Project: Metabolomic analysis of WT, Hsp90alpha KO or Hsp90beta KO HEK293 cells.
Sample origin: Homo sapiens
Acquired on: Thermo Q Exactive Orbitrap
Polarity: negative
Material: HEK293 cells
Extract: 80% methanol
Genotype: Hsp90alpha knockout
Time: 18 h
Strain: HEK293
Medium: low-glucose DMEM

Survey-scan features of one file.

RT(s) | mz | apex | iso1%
864 | 98.956 | 2.1e5 | -
864 | 971.972 | 1.6e5 | 34
864 | 282.976 | 1.2e5 | -
864 | 371.538 | 1.2e5 | -
864 | 370.969 | 1.1e5 | -
864 | 242.482 | 1.1e5 | -
864 | 582.940 | 7.3e4 | -
864 | 149.024 | 7.3e4 | -
864 | 498.962 | 6.2e4 | -
864 | 73.186 | 6.0e4 | -
864 | 612.101 | 4.4e4 | -
864 | 114.003 | 3.8e4 | -
864 | 178.963 | 3.6e4 | -
865 | 564.954 | 3.0e5 | 26
865 | 407.008 | 2.9e5 | -
865 | 569.971 | 2.1e5 | 27
865 | 585.955 | 2.0e5 | -
865 | 289.961 | 1.7e5 | -
865 | 100.004 | 1.4e5 | -
865 | 610.095 | 1.3e5 | -
865 | 194.920 | 1.2e5 | -
865 | 496.454 | 1.2e5 | 44
865 | 389.105 | 1.1e5 | -
865 | 158.925 | 1.1e5 | -
865 | 966.955 | 9.9e4 | -
865 | 273.002 | 8.5e4 | -
865 | 283.979 | 7.7e4 | -
865 | 242.984 | 6.7e4 | -
865 | 567.964 | 6.6e4 | -
865 | 252.960 | 6.2e4 | -
865 | 285.479 | 6.0e4 | -
865 | 583.942 | 5.8e4 | -
865 | 976.988 | 5.8e4 | -
865 | 968.960 | 4.9e4 | -
865 | 568.966 | 4.7e4 | -
865 | 192.067 | 3.5e4 | -
867 | 241.980 | 1.5e5 | -
867 | 178.044 | 1.4e5 | -
867 | 252.966 | 1.3e5 | -
867 | 283.477 | 1.2e5 | -
